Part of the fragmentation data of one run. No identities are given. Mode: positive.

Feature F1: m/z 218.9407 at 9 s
82.966: 145
98.959: 216
108.940: 169
109.942: 124
126.947: 654
127.947: 222
134.972: 132
136.980: 78
144.953: 248
146.950: 271
162.961: 999
163.961: 202
164.959: 307
182.925: 76
190.953: 90
192.945: 103
196.908: 90
197.905: 131

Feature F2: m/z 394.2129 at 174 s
78.982: 333
100.978: 318
113.061: 265
136.935: 297
154.047: 229
164.921: 271
169.087: 276
171.125: 359
176.997: 338
194.056: 213
203.061: 198
203.989: 260
224.106: 255
241.056: 234
264.989: 343
275.040: 260
340.954: 250
394.211: 999

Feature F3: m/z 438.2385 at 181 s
84.081: 536
160.091: 426
180.888: 426
180.995: 404
221.033: 331
226.891: 353
244.985: 331
246.157: 419
267.162: 426
287.076: 397
288.739: 397
294.971: 419
302.046: 360
305.010: 360
324.146: 397
352.992: 382
358.955: 441
438.235: 999

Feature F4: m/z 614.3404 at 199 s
105.072: 467
164.921: 416
215.915: 386
258.113: 386
350.051: 467
350.114: 292
364.794: 306
372.028: 459
384.399: 510
399.260: 306
457.111: 452
460.185: 474
467.837: 357
493.893: 365
495.158: 357
539.877: 423
591.154: 314
614.338: 999

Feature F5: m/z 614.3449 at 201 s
223.069: 356
244.130: 287
314.051: 327
316.126: 390
356.001: 275
360.818: 310
363.046: 293
365.139: 270
401.954: 327
411.048: 373
423.730: 310
427.314: 275
444.169: 465
475.413: 321
482.072: 316
519.034: 344
611.392: 350
614.340: 999

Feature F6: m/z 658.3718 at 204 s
181.078: 308
240.260: 372
253.971: 361
341.120: 308
344.078: 282
364.969: 303
397.043: 340
400.966: 266
409.184: 266
420.908: 266
423.256: 276
437.171: 298
505.290: 271
507.035: 335
512.987: 308
566.251: 298
630.333: 303
658.366: 999

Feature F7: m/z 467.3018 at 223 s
89.061: 638
102.072: 247
122.067: 164
124.083: 214
131.051: 185
133.045: 152
133.085: 999
144.079: 288
155.100: 312
177.113: 459
221.134: 152
223.134: 152
243.150: 202
267.122: 178
283.176: 164
286.127: 166
308.070: 174
407.063: 169

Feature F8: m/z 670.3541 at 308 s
89.057: 152
124.080: 134
140.998: 118
152.048: 999
153.056: 120
153.096: 118
206.898: 114
229.085: 114
255.135: 124
337.104: 134
338.979: 120
356.235: 299
356.294: 155
357.199: 112
357.243: 180
393.214: 122
554.791: 136
559.201: 112

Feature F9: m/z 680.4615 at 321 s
109.079: 255
140.998: 172
197.134: 224
324.217: 176
330.175: 189
332.074: 176
337.103: 262
338.098: 172
338.824: 248
339.110: 220
372.986: 189
382.926: 189
490.721: 183
513.090: 176
525.178: 183
580.319: 207
612.040: 200
680.460: 999

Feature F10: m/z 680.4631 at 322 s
165.084: 188
269.154: 214
311.218: 191
337.113: 232
339.184: 241
341.307: 206
353.878: 165
366.775: 165
394.749: 176
419.209: 173
429.174: 173
431.169: 214
433.083: 191
463.158: 200
530.097: 182
533.278: 173
542.763: 168
680.458: 999

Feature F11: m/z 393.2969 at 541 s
80.957: 63
114.069: 59
121.032: 91
149.023: 999
150.022: 106
156.079: 67
171.078: 66
193.987: 75
205.063: 68
213.094: 104
217.073: 61
249.162: 82
285.143: 57
297.129: 67
305.243: 54
317.272: 51
358.928: 67
391.206: 55

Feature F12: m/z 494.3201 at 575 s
90.094: 176
147.016: 172
156.142: 176
164.087: 160
177.109: 172
196.864: 162
242.299: 160
300.067: 190
309.107: 280
351.254: 206
365.169: 999
366.171: 195
370.795: 144
379.260: 146
421.230: 478
455.309: 172
477.286: 199
478.303: 174

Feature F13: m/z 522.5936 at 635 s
59.065: 87
80.949: 80
87.978: 68
145.020: 59
168.111: 66
192.017: 65
199.064: 76
200.869: 71
206.106: 58
218.995: 84
249.150: 61
265.905: 78
296.323: 59
337.105: 70
345.191: 57
353.159: 70
519.296: 64
522.592: 999

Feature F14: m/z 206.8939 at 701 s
82.945: 107
105.078: 109
109.031: 105
110.092: 127
120.080: 119
121.094: 125
124.087: 134
125.079: 118
133.077: 150
134.964: 112
136.083: 157
147.096: 110
148.089: 498
149.084: 215
150.067: 999
150.103: 105
162.069: 134
165.156: 205

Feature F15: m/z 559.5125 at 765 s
95.085: 147
133.088: 179
140.903: 165
150.073: 138
158.964: 172
189.010: 127
193.087: 190
221.106: 129
244.735: 170
253.140: 134
253.922: 145
281.204: 134
283.107: 131
402.070: 150
495.261: 152
501.193: 129
557.271: 150
559.515: 999

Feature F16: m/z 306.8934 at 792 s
90.977: 117
108.064: 123
140.065: 132
141.062: 110
142.100: 119
149.060: 117
179.857: 146
186.880: 154
207.121: 999
208.121: 201
209.108: 119
212.232: 126
213.004: 154
224.859: 132
247.168: 130
249.135: 384
250.141: 117
251.095: 141

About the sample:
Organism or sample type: Porites
Instrument: maXis
Study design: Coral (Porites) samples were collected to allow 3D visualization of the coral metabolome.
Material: coral tissue
Data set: 3D Coral Metabolomics
